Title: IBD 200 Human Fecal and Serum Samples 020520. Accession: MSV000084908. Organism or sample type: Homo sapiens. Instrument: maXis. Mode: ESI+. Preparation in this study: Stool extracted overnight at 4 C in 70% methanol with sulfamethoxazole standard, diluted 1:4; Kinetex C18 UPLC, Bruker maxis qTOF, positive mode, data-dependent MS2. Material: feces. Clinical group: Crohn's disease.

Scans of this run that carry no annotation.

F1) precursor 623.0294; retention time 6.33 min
Mz: [89.0581, 133.0833, 166.0885, 331.9559, 393.9685, 395.9623, 413.9720, 415.9724, 455.9839, 457.9850, 475.9912, 477.9877, 540.0043, 541.0135, 558.0168, 623.0304]
rel_int: [62, 46, 51, 49, 183, 59, 96, 124, 146, 59, 188, 326, 958, 108, 354, 1000]

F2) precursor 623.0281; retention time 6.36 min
Mz: [89.0570, 133.0820, 269.9330, 331.9508, 351.9587, 393.9684, 413.9709, 415.9709, 455.9837, 457.9852, 475.9923, 477.9888, 478.9856, 540.0063, 541.0063, 558.0154, 623.0316]
rel_int: [40, 42, 51, 74, 62, 134, 75, 141, 108, 49, 138, 338, 54, 881, 105, 246, 1000]

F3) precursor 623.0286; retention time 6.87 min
Mz: [291.9323, 331.9539, 351.9575, 353.9581, 393.9687, 413.9756, 415.9706, 455.9862, 457.9785, 475.9913, 477.9890, 540.0054, 541.0092, 558.0133, 623.0310]
rel_int: [38, 68, 64, 39, 155, 96, 69, 131, 36, 144, 337, 789, 101, 180, 1000]

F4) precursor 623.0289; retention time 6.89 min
Mz: [125.9872, 133.0833, 269.9365, 289.9440, 331.9518, 351.9572, 353.9554, 393.9673, 395.9699, 413.9763, 415.9733, 455.9869, 457.9815, 475.9935, 477.9876, 478.9729, 540.0063, 541.0100, 558.0181, 623.0315]
rel_int: [41, 39, 54, 52, 71, 104, 42, 152, 56, 105, 137, 172, 57, 172, 311, 43, 795, 42, 241, 1000]

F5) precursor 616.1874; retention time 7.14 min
Mz: [102.0646, 125.9883, 166.0880, 188.0990, 351.9595, 477.9761, 540.0038, 558.0196]
rel_int: [324, 392, 460, 767, 438, 528, 1000, 324]

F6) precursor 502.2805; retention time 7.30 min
Mz: [397.2388, 398.2475, 415.2514, 416.2518, 417.2487, 433.2590, 434.2616, 435.2667, 451.2705, 452.2737, 453.2756, 469.2798]
rel_int: [299, 79, 632, 162, 25, 613, 214, 60, 1000, 311, 43, 56]

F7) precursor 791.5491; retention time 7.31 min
Mz: [415.2500, 416.2603, 420.2736, 433.2594, 434.2591, 451.2721, 452.2730, 455.2620, 638.3521, 791.5486]
rel_int: [240, 89, 67, 401, 195, 1000, 216, 70, 56, 792]

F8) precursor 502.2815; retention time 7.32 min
Mz: [397.2409, 398.2416, 415.2510, 416.2538, 433.2602, 434.2629, 451.1729, 451.2723, 452.2753, 453.2734, 455.2602, 469.2892]
rel_int: [273, 43, 615, 143, 777, 151, 31, 1000, 319, 140, 35, 51]

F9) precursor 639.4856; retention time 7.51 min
Mz: [321.2073, 339.2195, 340.2215, 357.2290, 358.2342, 359.2315, 375.2401, 376.2420, 377.2418, 639.4868]
rel_int: [117, 736, 163, 1000, 175, 55, 375, 73, 24, 252]

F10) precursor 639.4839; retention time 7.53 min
Mz: [321.2113, 322.2087, 339.2195, 340.2199, 357.2298, 358.2343, 359.2393, 361.2255, 375.2410, 376.2430, 377.2367, 639.4872]
rel_int: [171, 36, 727, 210, 1000, 144, 22, 25, 475, 85, 26, 239]

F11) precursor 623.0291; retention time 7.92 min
Mz: [245.9335, 267.9408, 287.9418, 289.9374, 291.9375, 311.9474, 331.9504, 333.9462, 349.9611, 351.9623, 393.9684, 413.9821, 415.9696, 455.9864, 457.9747, 475.9944, 477.9887, 478.9863, 540.0045, 541.0093, 558.0146, 623.0299]
rel_int: [48, 40, 37, 41, 39, 39, 94, 37, 45, 58, 132, 100, 87, 130, 44, 154, 355, 43, 814, 66, 255, 1000]

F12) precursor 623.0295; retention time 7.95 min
Mz: [125.9915, 269.9348, 289.9371, 331.9499, 351.9608, 393.9682, 413.9750, 415.9730, 455.9864, 457.9719, 475.9947, 477.9877, 478.9827, 540.0059, 541.0113, 558.0174, 623.0317]
rel_int: [40, 53, 39, 131, 63, 98, 63, 100, 175, 45, 185, 404, 60, 937, 135, 270, 1000]

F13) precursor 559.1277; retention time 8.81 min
Mz: [226.0427, 559.1305]
rel_int: [22, 1000]

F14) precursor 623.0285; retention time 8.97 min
Mz: [331.9489, 351.9553, 393.9734, 413.9731, 415.9697, 455.9885, 457.9894, 475.9938, 477.9901, 540.0055, 541.0160, 558.0154, 623.0314]
rel_int: [80, 56, 59, 71, 99, 113, 52, 131, 301, 725, 88, 213, 1000]

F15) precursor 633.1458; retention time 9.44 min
Mz: [223.0591, 225.0594, 285.0068, 301.0513, 355.0663, 356.0689, 357.0667, 358.0671, 361.0263, 373.1043, 431.0823, 617.4024, 633.1506]
rel_int: [33, 22, 23, 31, 20, 24, 30, 17, 17, 17, 12, 12, 1000]

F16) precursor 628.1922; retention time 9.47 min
Mz: [73.0456, 80.9462, 163.0003, 193.0823, 223.0619, 225.0386, 266.9978, 281.0528, 285.0085, 297.0810, 299.0612, 300.0498, 355.0679, 356.0706, 357.0692, 359.0287, 360.0284, 371.0989, 372.0996, 430.0956]
rel_int: [165, 78, 71, 72, 399, 134, 112, 185, 198, 145, 282, 97, 1000, 253, 264, 81, 170, 198, 123, 73]

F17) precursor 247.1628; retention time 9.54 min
Mz: [83.0558, 107.0579, 124.0850, 125.0907, 148.0860, 165.1106]
rel_int: [40, 146, 1000, 56, 118, 86]

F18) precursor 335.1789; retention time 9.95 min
Mz: [69.0690, 71.0845, 79.0525, 81.0686, 83.0481, 83.0845, 86.0588, 93.0680, 95.0836, 97.0631, 97.0995, 100.0747, 107.0836, 109.0989, 111.0781, 111.1151, 114.0892, 121.0994, 125.0941, 128.1065, 135.1150, 149.1300]
rel_int: [858, 201, 409, 322, 177, 1000, 306, 525, 941, 462, 594, 499, 490, 306, 264, 220, 263, 449, 281, 176, 421, 187]

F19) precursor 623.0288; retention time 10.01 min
Mz: [125.9890, 246.9207, 331.9514, 351.9559, 393.9692, 395.9670, 413.9753, 415.9697, 455.9840, 457.9833, 475.9914, 477.9902, 540.0044, 541.0125, 558.0161, 623.0318]
rel_int: [41, 39, 106, 64, 151, 70, 108, 149, 206, 98, 129, 379, 854, 134, 201, 1000]

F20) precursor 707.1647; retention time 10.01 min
Mz: [179.0587, 242.8446, 295.1089, 299.0543, 300.0683, 309.2566, 323.1479, 355.0679, 356.0725, 357.0697, 373.0912, 609.4024, 663.4512, 707.1682]
rel_int: [21, 21, 21, 25, 25, 26, 24, 34, 31, 26, 31, 28, 40, 1000]

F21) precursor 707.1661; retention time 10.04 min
Mz: [80.9451, 165.0865, 223.0633, 287.0059, 355.0689, 357.0677, 358.0725, 360.0295, 361.0232, 362.0198, 372.1025, 430.0928, 665.0160, 705.3871, 707.1693]
rel_int: [14, 9, 12, 8, 32, 51, 11, 11, 18, 10, 10, 11, 8, 10, 1000]

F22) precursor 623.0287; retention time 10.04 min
Mz: [269.9384, 289.9413, 351.9541, 353.9572, 373.9640, 393.9692, 395.9621, 413.9706, 415.9710, 455.9860, 475.9868, 477.9879, 540.0060, 541.0028, 558.0126, 623.0307]
rel_int: [38, 56, 36, 45, 50, 90, 41, 46, 59, 127, 78, 178, 743, 97, 232, 1000]

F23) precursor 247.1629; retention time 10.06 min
Mz: [83.0612, 92.0589, 106.9742, 107.0582, 124.0846, 125.0886, 148.0839, 232.8682]
rel_int: [56, 37, 44, 247, 1000, 72, 293, 50]

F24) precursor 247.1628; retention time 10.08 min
Mz: [66.0316, 83.0570, 107.0575, 124.0842, 125.0886, 148.0846, 165.1104, 212.8818]
rel_int: [48, 32, 101, 1000, 42, 220, 51, 32]

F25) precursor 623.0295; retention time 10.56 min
Mz: [284.8140, 311.9461, 331.9512, 353.9544, 393.9702, 395.9648, 413.9731, 415.9772, 455.9846, 457.9795, 475.9893, 477.9854, 478.9831, 540.0068, 540.9999, 558.0157, 559.0141, 621.3666, 623.0337]
rel_int: [43, 38, 49, 38, 157, 50, 64, 108, 159, 42, 127, 286, 76, 758, 139, 262, 66, 50, 1000]

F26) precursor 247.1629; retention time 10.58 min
Mz: [59.9287, 66.0330, 80.9460, 83.0591, 106.1396, 107.0578, 124.0843, 125.0845, 148.0840, 165.1133, 232.8695]
rel_int: [69, 50, 45, 151, 53, 103, 1000, 116, 219, 56, 44]

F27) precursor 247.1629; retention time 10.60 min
Mz: [80.9470, 83.0595, 91.0526, 107.0588, 124.0854, 148.0850, 149.0894, 165.1120]
rel_int: [42, 59, 34, 101, 1000, 180, 33, 39]

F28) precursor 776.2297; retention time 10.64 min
Mz: [107.9673, 190.8999, 197.0795, 223.0655, 224.0616, 281.0494, 285.0010, 299.0599, 301.0645, 341.0146, 341.1663, 355.0649, 356.0695, 357.0652, 359.0235, 371.0993, 372.1006, 429.0887, 430.0923, 431.0840, 445.1235, 503.1111]
rel_int: [156, 181, 136, 211, 112, 296, 115, 447, 186, 222, 113, 1000, 747, 294, 197, 492, 260, 375, 148, 156, 416, 176]

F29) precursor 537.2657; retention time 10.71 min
Mz: [80.9496, 184.8873, 190.8992, 208.8845, 267.0867, 311.1486, 336.7990, 363.7899, 379.7823, 381.7978, 382.7971, 408.7870, 426.7981, 444.8086, 453.7837, 454.7800, 471.7956, 472.8068, 473.8053, 477.2849, 489.8050, 490.8130]
rel_int: [70, 85, 66, 67, 65, 68, 118, 123, 120, 281, 155, 65, 316, 79, 1000, 182, 499, 65, 80, 63, 599, 81]

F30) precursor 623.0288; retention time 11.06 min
Mz: [64.9770, 90.9754, 184.8844, 265.9372, 289.9331, 291.9388, 333.9430, 351.9650, 393.9719, 395.9752, 411.9839, 413.9747, 438.2044, 455.9901, 475.9891, 477.9905, 540.0067, 541.0071, 558.0151, 602.0518, 621.4155, 623.0330]
rel_int: [76, 65, 83, 55, 68, 75, 60, 63, 162, 60, 75, 91, 61, 118, 227, 283, 916, 88, 326, 65, 67, 1000]

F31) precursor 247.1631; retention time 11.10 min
Mz: [83.0585, 107.0574, 124.0844, 125.0879, 133.0773, 148.0846, 149.0841]
rel_int: [167, 127, 1000, 86, 33, 229, 36]

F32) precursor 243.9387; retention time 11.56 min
Mz: [83.0595, 116.9714, 124.0852, 133.9728, 136.9705, 143.9717, 145.9671, 148.0847, 184.1127]
rel_int: [192, 144, 1000, 132, 69, 58, 65, 182, 55]

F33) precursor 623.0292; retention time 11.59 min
Mz: [90.9737, 123.0387, 158.9610, 200.9494, 216.9220, 226.9489, 249.1444, 290.9222, 301.0647, 379.1695, 393.9754, 413.9785, 415.9753, 455.9843, 457.9890, 475.9896, 477.9870, 540.0059, 541.0217, 557.9767, 558.0143, 623.0289]
rel_int: [55, 60, 123, 54, 105, 128, 52, 54, 57, 50, 96, 58, 56, 125, 104, 115, 278, 1000, 104, 89, 171, 772]

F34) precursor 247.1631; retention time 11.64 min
Mz: [83.0588, 107.0580, 124.0843, 125.0872, 148.0845, 165.1104]
rel_int: [52, 135, 1000, 49, 130, 36]

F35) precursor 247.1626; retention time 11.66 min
Mz: [66.0324, 83.0594, 107.0576, 124.0847, 125.0884, 135.9679, 145.9624, 148.0843, 149.0894, 165.1094]
rel_int: [30, 132, 39, 1000, 134, 33, 33, 247, 27, 53]

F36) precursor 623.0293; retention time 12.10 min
Mz: [64.9759, 80.9458, 103.0085, 158.9607, 177.0854, 179.0655, 197.0772, 226.9494, 242.8432, 352.9033, 393.9669, 455.9880, 457.9853, 475.9951, 477.9815, 540.0024, 541.0091, 558.0115, 623.0339]
rel_int: [82, 100, 96, 172, 89, 95, 82, 226, 135, 92, 109, 203, 126, 285, 278, 1000, 135, 272, 858]

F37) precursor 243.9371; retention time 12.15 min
Mz: [66.0317, 83.0589, 107.0575, 122.0690, 124.0846, 133.9724, 148.0844, 189.1132]
rel_int: [69, 91, 197, 55, 1000, 105, 324, 54]

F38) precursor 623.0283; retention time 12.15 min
Mz: [158.9616, 162.9929, 175.0003, 179.0727, 191.0291, 216.9213, 226.9485, 243.9341, 290.9269, 292.9352, 320.1129, 331.9526, 343.2224, 393.9725, 413.9753, 455.9781, 477.9920, 540.0058, 558.0125, 621.4193, 623.0300]
rel_int: [158, 66, 111, 74, 78, 126, 236, 65, 73, 66, 66, 74, 67, 97, 98, 65, 229, 847, 231, 87, 1000]

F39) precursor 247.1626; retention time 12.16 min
Mz: [66.0326, 83.0586, 107.0576, 124.0843, 125.0851, 145.9682, 148.0836]
rel_int: [21, 100, 98, 1000, 111, 27, 172]

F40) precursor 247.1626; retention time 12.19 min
Mz: [66.0327, 83.0587, 107.0588, 124.0847, 125.0892, 148.0854, 165.1105]
rel_int: [23, 87, 103, 1000, 51, 155, 54]

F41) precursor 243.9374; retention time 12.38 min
Mz: [83.0584, 107.0568, 108.0638, 124.0849, 143.9687, 148.0836]
rel_int: [77, 129, 51, 1000, 41, 206]

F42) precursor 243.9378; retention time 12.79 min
Mz: [83.0574, 107.0572, 124.0845, 125.0904, 133.9668, 148.0841, 165.1092, 189.1121]
rel_int: [87, 146, 1000, 74, 55, 126, 57, 56]

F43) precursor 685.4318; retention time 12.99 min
Mz: [90.9735, 158.9600, 200.9464, 216.9187, 226.9472, 243.9346, 305.1921, 420.8789, 683.4521, 683.6245, 685.4371]
rel_int: [95, 57, 42, 183, 203, 41, 31, 46, 45, 34, 1000]

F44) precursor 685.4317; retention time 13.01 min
Mz: [158.9603, 216.9189, 218.9155, 226.9465, 227.9526, 291.8588, 330.8405, 331.1873, 685.4358]
rel_int: [46, 122, 37, 48, 23, 20, 23, 20, 1000]

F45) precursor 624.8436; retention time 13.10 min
Mz: [158.9615, 200.9496, 216.9226, 218.9148, 226.9479, 331.9478, 393.9664, 475.9892, 540.0081, 558.0244, 622.0280, 623.0287]
rel_int: [45, 25, 100, 53, 172, 22, 34, 22, 88, 29, 1000, 153]

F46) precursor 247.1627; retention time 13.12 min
Mz: [66.0324, 83.0585, 107.0585, 124.0846, 125.0867, 148.0846, 165.1111]
rel_int: [23, 104, 83, 1000, 71, 154, 29]

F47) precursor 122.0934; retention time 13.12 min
Mz: [77.0365, 78.0357, 79.0529, 80.0484, 81.0508, 81.0659, 91.0403, 92.0495, 93.0511, 94.0629, 95.0467, 96.0493, 104.0475, 105.0420, 106.0627, 107.0698, 108.0724, 120.0781, 122.0932]
rel_int: [344, 51, 570, 100, 25, 23, 52, 111, 38, 48, 113, 30, 22, 152, 1000, 390, 45, 445, 581]

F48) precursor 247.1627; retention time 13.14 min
Mz: [66.0329, 83.0587, 107.0589, 124.0843, 125.0867, 148.0841, 149.0855, 165.1112]
rel_int: [21, 78, 114, 1000, 60, 170, 23, 38]

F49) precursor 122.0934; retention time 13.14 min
Mz: [62.9278, 65.0379, 77.0370, 78.0353, 79.0525, 80.0484, 81.0587, 82.0636, 91.0388, 92.0487, 93.0547, 93.0692, 94.0625, 95.0467, 96.0416, 105.0431, 106.0627, 107.0688, 108.0740, 120.0780, 122.0934]
rel_int: [33, 44, 340, 55, 414, 142, 24, 34, 41, 98, 26, 22, 90, 176, 34, 234, 1000, 364, 21, 587, 494]

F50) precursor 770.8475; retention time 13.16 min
Mz: [90.9762, 158.9618, 200.9491, 216.9210, 226.9494, 227.9507, 294.9358, 295.9441, 310.9224, 362.9248, 404.9167, 420.0252, 430.9120, 498.9062]
rel_int: [45, 99, 88, 22, 1000, 57, 136, 20, 21, 467, 27, 21, 275, 96]

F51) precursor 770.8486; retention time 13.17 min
Mz: [90.9743, 158.9608, 200.9464, 226.9484, 227.9543, 228.9529, 294.9344, 320.8679, 352.8996, 362.9243, 363.9297, 370.8948, 430.9123, 431.9106, 449.2005, 498.8995]
rel_int: [23, 83, 45, 1000, 55, 27, 100, 22, 29, 444, 42, 22, 409, 26, 21, 81]

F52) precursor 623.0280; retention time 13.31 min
Mz: [133.0842, 331.9497, 393.9695, 413.9752, 415.9703, 455.9888, 475.9925, 477.9880, 540.0056, 541.0061, 558.0156, 559.0177, 623.0310]
rel_int: [51, 51, 102, 79, 68, 129, 139, 220, 798, 65, 237, 45, 1000]

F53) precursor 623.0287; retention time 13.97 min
Mz: [289.9372, 291.9379, 331.9493, 351.9573, 391.9678, 393.9676, 413.9767, 415.9683, 455.9845, 457.9802, 475.9911, 477.9877, 478.9871, 540.0065, 541.0105, 558.0150, 623.0311]
rel_int: [34, 33, 68, 46, 37, 108, 92, 106, 109, 42, 108, 231, 36, 713, 94, 240, 1000]

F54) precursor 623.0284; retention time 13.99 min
Mz: [289.9402, 331.9529, 351.9579, 393.9674, 395.9649, 413.9700, 415.9692, 455.9840, 457.9786, 475.9920, 477.9888, 478.9872, 540.0049, 541.0053, 558.0198, 623.0311]
rel_int: [39, 68, 47, 125, 39, 61, 108, 96, 48, 102, 245, 39, 826, 87, 223, 1000]
